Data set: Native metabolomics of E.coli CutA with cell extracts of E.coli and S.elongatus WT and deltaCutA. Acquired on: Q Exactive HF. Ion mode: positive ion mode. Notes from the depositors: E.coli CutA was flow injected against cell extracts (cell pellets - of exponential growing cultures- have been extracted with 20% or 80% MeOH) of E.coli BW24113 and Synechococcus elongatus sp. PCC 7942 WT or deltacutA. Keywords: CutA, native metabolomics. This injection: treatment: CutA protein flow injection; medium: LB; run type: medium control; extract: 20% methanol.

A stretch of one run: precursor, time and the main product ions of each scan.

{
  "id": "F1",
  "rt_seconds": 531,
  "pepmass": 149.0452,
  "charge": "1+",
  "masses": [51.972, 64.017, 73.047, 75.027, 89.878, 91.058, 93.037, 121.029, 121.038, 128.027, 140.141, 149.045],
  "heights": [156, 185, 426, 396, 163, 999, 461, 577, 160, 164, 173, 476]
}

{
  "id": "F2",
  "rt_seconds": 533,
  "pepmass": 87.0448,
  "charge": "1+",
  "masses": [53.003, 55.055, 56.966, 59.050, 69.071, 75.010, 84.016, 87.045],
  "heights": [46, 74, 228, 132, 812, 37, 95, 999]
}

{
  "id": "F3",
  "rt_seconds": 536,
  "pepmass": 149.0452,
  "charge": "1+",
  "masses": [53.051, 73.048, 90.866, 91.058, 93.037, 121.029, 149.045],
  "heights": [179, 523, 172, 999, 438, 405, 646]
}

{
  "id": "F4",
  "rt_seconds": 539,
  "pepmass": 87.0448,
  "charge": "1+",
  "masses": [56.966, 59.050, 69.071, 70.066, 75.010, 87.045],
  "heights": [242, 125, 790, 43, 37, 999]
}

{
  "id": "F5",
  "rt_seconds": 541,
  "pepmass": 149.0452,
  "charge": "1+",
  "masses": [65.039, 73.048, 75.027, 91.058, 93.037, 121.029, 121.039, 149.045],
  "heights": [216, 485, 316, 999, 426, 579, 254, 543]
}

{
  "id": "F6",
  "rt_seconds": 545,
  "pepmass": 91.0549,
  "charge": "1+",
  "masses": [57.935, 59.931, 65.039, 73.047, 88.005, 89.003, 91.055],
  "heights": [115, 64, 163, 95, 332, 334, 999]
}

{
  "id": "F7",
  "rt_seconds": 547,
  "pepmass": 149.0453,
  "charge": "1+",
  "masses": [65.039, 73.048, 75.027, 81.070, 91.058, 93.037, 121.029, 121.039, 128.910, 149.045],
  "heights": [197, 524, 228, 174, 999, 430, 892, 164, 158, 531]
}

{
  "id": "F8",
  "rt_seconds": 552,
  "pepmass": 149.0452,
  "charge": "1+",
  "masses": [65.039, 73.048, 75.027, 91.058, 93.037, 93.071, 121.029, 121.039, 149.045],
  "heights": [187, 566, 330, 999, 230, 148, 974, 232, 679]
}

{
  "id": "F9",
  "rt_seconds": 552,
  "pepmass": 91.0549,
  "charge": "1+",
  "masses": [57.936, 65.039, 88.005, 89.003, 91.055],
  "heights": [148, 154, 230, 163, 999]
}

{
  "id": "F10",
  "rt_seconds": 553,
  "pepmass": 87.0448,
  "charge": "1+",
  "masses": [53.003, 55.055, 56.966, 59.050, 69.071, 70.066, 75.010, 87.045],
  "heights": [66, 62, 210, 126, 779, 45, 45, 999]
}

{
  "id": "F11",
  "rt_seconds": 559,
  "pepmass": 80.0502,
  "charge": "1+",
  "masses": [53.003, 53.998, 55.150, 61.349, 80.050],
  "heights": [516, 135, 53, 52, 999]
}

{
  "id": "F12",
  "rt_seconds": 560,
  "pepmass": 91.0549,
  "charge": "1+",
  "masses": [57.935, 59.931, 65.039, 76.996, 88.005, 89.002, 91.055],
  "heights": [188, 67, 230, 49, 221, 296, 999]
}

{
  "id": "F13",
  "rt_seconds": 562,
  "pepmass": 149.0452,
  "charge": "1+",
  "masses": [53.076, 73.047, 75.027, 83.100, 91.058, 93.037, 121.029, 149.045],
  "heights": [173, 427, 185, 162, 999, 442, 562, 459]
}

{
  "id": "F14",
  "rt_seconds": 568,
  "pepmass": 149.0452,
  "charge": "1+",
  "masses": [56.948, 65.039, 73.048, 75.027, 91.058, 93.037, 121.029, 129.952, 149.045],
  "heights": [158, 196, 478, 271, 999, 288, 390, 158, 739]
}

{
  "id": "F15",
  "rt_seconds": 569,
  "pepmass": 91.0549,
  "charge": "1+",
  "masses": [57.935, 59.931, 65.039, 88.005, 89.002, 91.054],
  "heights": [154, 120, 274, 539, 126, 999]
}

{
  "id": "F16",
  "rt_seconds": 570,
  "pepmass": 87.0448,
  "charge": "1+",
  "masses": [53.003, 56.966, 59.050, 69.071, 70.066, 84.016, 87.045],
  "heights": [56, 271, 155, 791, 42, 42, 999]
}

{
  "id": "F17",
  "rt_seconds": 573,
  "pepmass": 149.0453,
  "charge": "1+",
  "masses": [73.048, 75.027, 91.058, 93.037, 99.863, 117.097, 121.029, 149.045],
  "heights": [472, 360, 999, 247, 197, 160, 594, 415]
}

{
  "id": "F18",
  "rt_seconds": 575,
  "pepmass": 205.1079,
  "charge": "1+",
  "masses": [81.939, 153.004, 155.019, 171.014, 194.031, 197.067],
  "heights": [22, 92, 253, 999, 29, 198]
}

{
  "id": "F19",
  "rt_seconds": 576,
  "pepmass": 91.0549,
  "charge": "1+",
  "masses": [57.936, 59.931, 65.039, 73.048, 88.005, 89.002, 91.055],
  "heights": [176, 67, 229, 85, 296, 246, 999]
}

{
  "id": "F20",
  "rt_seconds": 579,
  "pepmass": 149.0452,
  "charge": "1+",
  "masses": [51.015, 72.105, 73.047, 75.027, 75.101, 91.058, 93.037, 121.029, 145.093, 149.045],
  "heights": [158, 207, 518, 363, 153, 999, 499, 674, 168, 582]
}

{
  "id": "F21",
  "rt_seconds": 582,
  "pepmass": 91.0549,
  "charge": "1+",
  "masses": [57.936, 59.931, 65.039, 73.047, 88.005, 89.003, 91.055],
  "heights": [144, 53, 166, 48, 291, 215, 999]
}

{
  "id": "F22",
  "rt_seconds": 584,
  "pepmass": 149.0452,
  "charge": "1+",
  "masses": [73.047, 75.027, 91.058, 93.037, 121.028, 149.045],
  "heights": [679, 558, 999, 559, 471, 656]
}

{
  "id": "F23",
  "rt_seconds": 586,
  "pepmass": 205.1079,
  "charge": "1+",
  "masses": [88.028, 133.921, 140.142, 153.004, 155.020, 171.014, 175.198, 181.072, 197.066],
  "heights": [24, 21, 20, 97, 216, 999, 21, 25, 146]
}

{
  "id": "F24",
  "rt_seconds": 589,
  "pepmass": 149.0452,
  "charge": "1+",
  "masses": [63.963, 65.039, 73.047, 75.027, 91.058, 93.037, 121.028, 121.038, 149.045],
  "heights": [143, 216, 481, 263, 999, 488, 582, 161, 473]
}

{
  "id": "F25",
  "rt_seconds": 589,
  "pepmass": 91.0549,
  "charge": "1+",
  "masses": [57.936, 59.089, 59.931, 65.039, 73.047, 79.000, 88.005, 89.003, 91.055],
  "heights": [151, 50, 74, 158, 50, 48, 271, 309, 999]
}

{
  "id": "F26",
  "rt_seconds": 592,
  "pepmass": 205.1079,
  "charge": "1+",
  "masses": [153.003, 155.020, 171.014, 181.071, 194.029, 197.066],
  "heights": [126, 234, 999, 28, 31, 186]
}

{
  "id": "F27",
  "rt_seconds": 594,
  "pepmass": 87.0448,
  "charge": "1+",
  "masses": [53.003, 55.055, 56.965, 59.050, 69.071, 84.016, 87.045],
  "heights": [45, 52, 192, 134, 933, 39, 999]
}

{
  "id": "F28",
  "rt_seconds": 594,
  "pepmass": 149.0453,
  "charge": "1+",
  "masses": [53.061, 62.094, 73.047, 75.027, 76.051, 91.058, 93.037, 121.029, 149.045],
  "heights": [141, 128, 394, 251, 136, 999, 493, 347, 497]
}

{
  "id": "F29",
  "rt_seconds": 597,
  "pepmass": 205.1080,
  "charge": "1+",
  "masses": [109.100, 137.009, 153.004, 155.019, 171.014, 179.056, 197.066],
  "heights": [20, 29, 112, 192, 999, 22, 182]
}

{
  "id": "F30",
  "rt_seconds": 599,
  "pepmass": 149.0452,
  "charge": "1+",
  "masses": [73.047, 91.058, 93.037, 121.029, 134.082, 149.044],
  "heights": [697, 999, 515, 768, 287, 943]
}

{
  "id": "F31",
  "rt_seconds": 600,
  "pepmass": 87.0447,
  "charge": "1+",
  "masses": [53.003, 55.055, 56.966, 59.050, 69.071, 87.045],
  "heights": [45, 78, 264, 99, 743, 999]
}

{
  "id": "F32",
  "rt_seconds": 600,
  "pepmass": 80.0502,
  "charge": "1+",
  "masses": [50.763, 53.003, 53.998, 76.648, 77.743, 78.205, 80.050],
  "heights": [51, 665, 121, 54, 54, 54, 999]
}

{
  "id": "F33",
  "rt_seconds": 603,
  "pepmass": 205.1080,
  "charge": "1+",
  "masses": [137.008, 153.003, 155.020, 171.014, 194.030, 197.067],
  "heights": [23, 84, 179, 999, 20, 209]
}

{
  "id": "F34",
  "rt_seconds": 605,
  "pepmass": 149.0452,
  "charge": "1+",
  "masses": [73.048, 91.058, 93.037, 114.073, 121.029, 121.039, 149.045],
  "heights": [486, 999, 551, 187, 602, 251, 654]
}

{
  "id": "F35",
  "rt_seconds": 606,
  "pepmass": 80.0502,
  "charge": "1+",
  "masses": [51.429, 53.003, 53.998, 54.596, 80.050],
  "heights": [47, 726, 134, 57, 999]
}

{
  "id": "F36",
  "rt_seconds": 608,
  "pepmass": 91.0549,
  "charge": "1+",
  "masses": [57.936, 59.931, 65.039, 72.938, 73.048, 88.005, 89.003, 91.055],
  "heights": [130, 82, 186, 39, 68, 250, 279, 999]
}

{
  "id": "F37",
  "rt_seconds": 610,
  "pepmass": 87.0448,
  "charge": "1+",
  "masses": [55.055, 56.966, 59.050, 67.055, 69.034, 69.071, 84.015, 87.045],
  "heights": [58, 273, 115, 36, 56, 776, 44, 999]
}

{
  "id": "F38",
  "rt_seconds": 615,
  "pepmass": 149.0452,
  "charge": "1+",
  "masses": [65.039, 73.048, 75.027, 91.058, 93.037, 121.029, 121.039, 149.045],
  "heights": [230, 340, 301, 665, 230, 999, 206, 486]
}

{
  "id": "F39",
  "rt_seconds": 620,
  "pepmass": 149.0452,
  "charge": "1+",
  "masses": [73.047, 91.053, 91.058, 93.037, 102.906, 111.044, 121.029, 149.045],
  "heights": [304, 134, 999, 320, 148, 165, 655, 540]
}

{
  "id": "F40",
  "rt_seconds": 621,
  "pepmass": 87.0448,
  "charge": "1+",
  "masses": [53.003, 55.055, 56.966, 59.050, 69.071, 87.045],
  "heights": [42, 68, 245, 110, 755, 999]
}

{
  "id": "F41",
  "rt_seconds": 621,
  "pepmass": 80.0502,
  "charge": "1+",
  "masses": [53.003, 53.998, 62.928, 80.050],
  "heights": [693, 140, 49, 999]
}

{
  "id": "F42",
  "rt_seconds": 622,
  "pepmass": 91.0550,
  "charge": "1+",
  "masses": [57.936, 59.931, 65.039, 88.005, 89.003, 91.055],
  "heights": [91, 89, 199, 338, 255, 999]
}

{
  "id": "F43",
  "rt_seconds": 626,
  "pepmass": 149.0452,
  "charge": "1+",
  "masses": [65.039, 71.984, 72.068, 73.048, 91.058, 93.037, 95.880, 121.028, 123.886, 149.045],
  "heights": [184, 147, 167, 435, 999, 493, 159, 439, 177, 650]
}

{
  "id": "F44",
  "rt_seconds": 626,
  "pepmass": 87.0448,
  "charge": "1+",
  "masses": [55.055, 56.966, 59.050, 69.071, 70.051, 87.045],
  "heights": [59, 181, 147, 688, 32, 999]
}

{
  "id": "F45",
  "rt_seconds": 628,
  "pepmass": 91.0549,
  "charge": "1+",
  "masses": [57.935, 59.931, 65.039, 73.047, 87.976, 88.005, 88.901, 89.002, 91.055],
  "heights": [203, 91, 262, 56, 45, 451, 50, 339, 999]
}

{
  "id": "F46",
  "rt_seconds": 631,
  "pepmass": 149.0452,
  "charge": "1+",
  "masses": [62.061, 63.084, 73.048, 75.027, 91.058, 93.037, 121.028, 149.045],
  "heights": [138, 115, 342, 278, 999, 286, 568, 356]
}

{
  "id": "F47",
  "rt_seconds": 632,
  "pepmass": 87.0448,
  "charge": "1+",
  "masses": [55.055, 56.966, 59.050, 68.101, 69.071, 87.045],
  "heights": [52, 241, 151, 36, 729, 999]
}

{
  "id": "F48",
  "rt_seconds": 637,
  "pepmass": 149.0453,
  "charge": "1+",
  "masses": [65.040, 73.047, 75.027, 90.982, 91.058, 93.038, 114.037, 115.007, 121.029, 129.855, 149.045],
  "heights": [249, 489, 391, 158, 999, 314, 169, 210, 556, 179, 487]
}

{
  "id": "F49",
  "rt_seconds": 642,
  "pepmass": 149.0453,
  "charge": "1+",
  "masses": [73.047, 91.058, 93.037, 121.028, 121.039, 121.064, 149.045],
  "heights": [627, 999, 651, 733, 326, 184, 598]
}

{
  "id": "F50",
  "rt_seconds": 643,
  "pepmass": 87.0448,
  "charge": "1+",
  "masses": [56.966, 59.050, 69.071, 75.011, 76.005, 84.016, 87.045],
  "heights": [194, 134, 767, 55, 37, 45, 999]
}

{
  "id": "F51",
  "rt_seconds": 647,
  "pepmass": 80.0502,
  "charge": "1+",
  "masses": [51.030, 53.003, 53.998, 80.050],
  "heights": [55, 752, 115, 999]
}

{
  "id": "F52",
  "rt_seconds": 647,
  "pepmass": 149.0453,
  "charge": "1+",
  "masses": [54.951, 65.040, 73.047, 75.027, 91.058, 93.037, 121.029, 149.045],
  "heights": [178, 164, 420, 239, 999, 470, 604, 500]
}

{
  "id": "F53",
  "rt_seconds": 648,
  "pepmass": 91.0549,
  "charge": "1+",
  "masses": [52.967, 56.966, 57.936, 59.931, 65.039, 88.005, 89.003, 91.055],
  "heights": [43, 40, 172, 100, 172, 290, 248, 999]
}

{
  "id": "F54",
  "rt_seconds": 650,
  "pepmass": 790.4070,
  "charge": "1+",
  "masses": [57.071, 71.050, 83.050, 101.060, 175.016, 227.046, 231.078, 275.068, 331.131, 387.194],
  "heights": [34, 46, 105, 43, 328, 28, 66, 102, 999, 582]
}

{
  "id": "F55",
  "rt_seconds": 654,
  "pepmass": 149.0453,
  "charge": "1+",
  "masses": [73.048, 75.027, 91.058, 93.037, 121.028, 121.038, 132.975, 149.045],
  "heights": [532, 211, 999, 522, 758, 233, 210, 619]
}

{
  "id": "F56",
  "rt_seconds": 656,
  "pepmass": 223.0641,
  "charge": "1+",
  "masses": [65.928, 91.058, 177.128, 217.867, 223.064],
  "heights": [100, 234, 104, 999, 387]
}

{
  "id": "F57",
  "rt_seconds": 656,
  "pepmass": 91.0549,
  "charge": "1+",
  "masses": [57.936, 59.931, 65.039, 73.048, 88.005, 89.003, 91.055],
  "heights": [167, 96, 190, 50, 396, 338, 999]
}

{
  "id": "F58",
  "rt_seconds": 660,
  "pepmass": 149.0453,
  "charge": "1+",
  "masses": [65.039, 73.048, 75.027, 79.055, 89.936, 91.058, 93.037, 93.071, 121.029, 149.045],
  "heights": [275, 398, 153, 182, 177, 999, 520, 208, 232, 338]
}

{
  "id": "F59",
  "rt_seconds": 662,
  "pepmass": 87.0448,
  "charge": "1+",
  "masses": [55.055, 56.966, 59.050, 59.977, 69.034, 69.071, 87.045],
  "heights": [74, 189, 142, 43, 58, 797, 999]
}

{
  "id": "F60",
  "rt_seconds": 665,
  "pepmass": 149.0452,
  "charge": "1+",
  "masses": [73.047, 75.027, 91.058, 93.037, 121.029, 149.045],
  "heights": [363, 201, 861, 346, 999, 403]
}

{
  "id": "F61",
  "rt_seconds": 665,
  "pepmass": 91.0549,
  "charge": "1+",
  "masses": [57.936, 59.931, 65.039, 74.017, 88.005, 89.003, 91.055],
  "heights": [71, 47, 196, 37, 243, 230, 999]
}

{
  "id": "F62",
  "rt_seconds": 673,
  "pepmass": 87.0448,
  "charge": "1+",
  "masses": [55.055, 56.966, 59.050, 69.071, 84.016, 87.045],
  "heights": [86, 210, 130, 647, 54, 999]
}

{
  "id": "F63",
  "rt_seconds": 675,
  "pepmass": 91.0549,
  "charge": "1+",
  "masses": [57.935, 59.931, 65.039, 88.005, 89.003, 91.055],
  "heights": [124, 74, 209, 286, 225, 999]
}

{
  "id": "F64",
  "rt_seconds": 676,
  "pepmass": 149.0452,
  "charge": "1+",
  "masses": [65.039, 66.040, 73.048, 75.027, 91.058, 93.037, 105.034, 121.029, 149.045],
  "heights": [240, 190, 536, 375, 999, 525, 405, 696, 520]
}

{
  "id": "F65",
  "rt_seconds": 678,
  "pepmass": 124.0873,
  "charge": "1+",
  "masses": [62.373, 70.304, 73.674, 83.061, 90.401, 124.087],
  "heights": [71, 56, 56, 67, 55, 999]
}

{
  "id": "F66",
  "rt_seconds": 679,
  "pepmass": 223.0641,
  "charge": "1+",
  "masses": [91.058, 103.034, 105.034, 145.065, 209.013, 211.262, 221.089, 223.063],
  "heights": [174, 145, 155, 999, 203, 144, 684, 395]
}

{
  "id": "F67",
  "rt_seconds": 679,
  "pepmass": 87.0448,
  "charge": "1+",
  "masses": [55.055, 56.966, 59.050, 69.071, 87.045],
  "heights": [44, 187, 144, 742, 999]
}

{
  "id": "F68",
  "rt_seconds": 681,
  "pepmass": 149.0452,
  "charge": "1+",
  "masses": [65.039, 71.014, 73.021, 73.048, 75.027, 91.058, 93.037, 105.034, 119.047, 121.028, 121.039, 149.045],
  "heights": [296, 181, 197, 419, 457, 999, 532, 276, 175, 674, 263, 523]
}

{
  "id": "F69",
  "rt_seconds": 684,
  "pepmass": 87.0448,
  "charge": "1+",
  "masses": [53.003, 56.966, 59.050, 69.071, 87.045],
  "heights": [55, 147, 95, 596, 999]
}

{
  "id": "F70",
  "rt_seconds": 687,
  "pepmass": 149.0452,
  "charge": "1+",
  "masses": [73.048, 75.027, 91.058, 93.037, 121.029, 121.040, 149.045],
  "heights": [459, 282, 999, 328, 582, 263, 426]
}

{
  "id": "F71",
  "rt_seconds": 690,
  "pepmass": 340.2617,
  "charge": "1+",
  "masses": [57.071, 67.921, 74.097, 98.985, 108.073, 148.075, 220.048, 226.094],
  "heights": [170, 61, 999, 492, 60, 56, 340, 76]
}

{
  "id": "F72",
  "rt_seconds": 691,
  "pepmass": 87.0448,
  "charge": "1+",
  "masses": [55.055, 56.966, 59.050, 69.071, 75.010, 87.045],
  "heights": [55, 147, 130, 636, 39, 999]
}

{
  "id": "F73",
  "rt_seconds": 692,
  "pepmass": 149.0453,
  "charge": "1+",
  "masses": [73.048, 75.027, 91.058, 93.037, 107.113, 121.029, 121.040, 149.045],
  "heights": [435, 221, 754, 476, 191, 999, 315, 537]
}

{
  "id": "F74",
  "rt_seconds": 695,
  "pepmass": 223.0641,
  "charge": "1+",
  "masses": [91.058, 114.074, 175.948, 223.063],
  "heights": [351, 337, 324, 999]
}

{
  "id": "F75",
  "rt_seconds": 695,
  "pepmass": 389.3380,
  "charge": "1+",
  "masses": [57.071, 74.097, 217.965, 217.991, 283.095, 303.320, 332.149],
  "heights": [110, 999, 418, 136, 58, 88, 53]
}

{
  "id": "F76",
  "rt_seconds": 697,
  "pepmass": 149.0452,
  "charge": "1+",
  "masses": [73.047, 75.027, 91.058, 93.037, 98.934, 121.029, 149.045],
  "heights": [366, 224, 999, 626, 204, 676, 533]
}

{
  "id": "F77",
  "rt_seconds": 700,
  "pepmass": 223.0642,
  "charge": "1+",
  "masses": [57.070, 73.048, 75.040, 91.058, 217.977, 223.063],
  "heights": [102, 95, 104, 156, 999, 227]
}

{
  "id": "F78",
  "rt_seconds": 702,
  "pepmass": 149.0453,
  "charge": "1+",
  "masses": [61.892, 65.039, 73.048, 75.027, 91.058, 93.037, 121.029, 121.039, 149.045],
  "heights": [168, 322, 538, 227, 999, 335, 653, 138, 612]
}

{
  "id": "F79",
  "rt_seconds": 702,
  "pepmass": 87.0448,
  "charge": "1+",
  "masses": [55.055, 56.966, 59.050, 69.071, 84.016, 87.045],
  "heights": [80, 150, 140, 853, 46, 999]
}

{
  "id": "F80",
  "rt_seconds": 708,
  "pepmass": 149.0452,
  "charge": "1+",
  "masses": [65.039, 73.048, 75.027, 91.058, 93.038, 120.023, 121.029, 134.994, 147.085, 149.045],
  "heights": [192, 491, 371, 999, 762, 199, 795, 233, 227, 732]
}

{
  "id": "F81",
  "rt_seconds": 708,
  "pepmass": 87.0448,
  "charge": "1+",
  "masses": [55.055, 56.965, 59.050, 66.046, 69.071, 71.913, 87.045],
  "heights": [59, 121, 174, 38, 664, 43, 999]
}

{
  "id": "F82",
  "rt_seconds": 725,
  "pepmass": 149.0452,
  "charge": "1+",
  "masses": [63.057, 73.048, 75.027, 91.058, 93.037, 111.045, 121.029, 121.039, 149.045],
  "heights": [178, 504, 203, 891, 476, 226, 999, 216, 581]
}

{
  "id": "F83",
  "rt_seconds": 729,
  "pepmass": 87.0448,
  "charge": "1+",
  "masses": [53.003, 55.055, 56.966, 59.050, 69.071, 87.045],
  "heights": [46, 101, 148, 130, 625, 999]
}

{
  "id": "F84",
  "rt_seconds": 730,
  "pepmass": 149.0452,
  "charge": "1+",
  "masses": [65.039, 70.962, 73.047, 75.027, 91.058, 93.037, 121.029, 121.038, 149.045],
  "heights": [203, 152, 587, 254, 959, 407, 999, 209, 479]
}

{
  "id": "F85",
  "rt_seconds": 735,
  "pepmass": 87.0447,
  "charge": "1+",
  "masses": [55.055, 56.966, 59.050, 69.071, 87.045],
  "heights": [54, 162, 158, 653, 999]
}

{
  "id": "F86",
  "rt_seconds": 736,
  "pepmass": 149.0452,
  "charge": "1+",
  "masses": [55.014, 65.039, 73.047, 91.058, 93.038, 95.019, 121.028, 121.038, 149.045],
  "heights": [156, 305, 396, 999, 386, 197, 712, 248, 565]
}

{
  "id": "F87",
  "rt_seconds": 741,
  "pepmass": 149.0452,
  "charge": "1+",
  "masses": [65.039, 73.048, 75.027, 91.058, 93.037, 94.994, 121.029, 121.039, 149.045],
  "heights": [179, 220, 350, 999, 528, 195, 871, 302, 386]
}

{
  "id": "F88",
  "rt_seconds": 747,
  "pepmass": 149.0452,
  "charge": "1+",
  "masses": [73.048, 75.027, 91.058, 93.037, 105.034, 121.028, 121.038, 149.045],
  "heights": [447, 390, 999, 278, 209, 634, 249, 606]
}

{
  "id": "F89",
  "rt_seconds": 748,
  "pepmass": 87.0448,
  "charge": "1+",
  "masses": [55.055, 56.966, 59.050, 61.006, 69.071, 84.016, 87.045],
  "heights": [79, 123, 91, 56, 707, 56, 999]
}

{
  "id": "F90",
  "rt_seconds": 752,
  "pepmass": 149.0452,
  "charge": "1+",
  "masses": [55.005, 65.039, 73.048, 75.027, 91.058, 93.037, 121.029, 121.039, 149.045],
  "heights": [140, 187, 432, 284, 999, 391, 726, 172, 541]
}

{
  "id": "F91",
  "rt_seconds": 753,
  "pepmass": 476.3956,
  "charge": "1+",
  "masses": [57.071, 74.097, 303.317],
  "heights": [121, 999, 20]
}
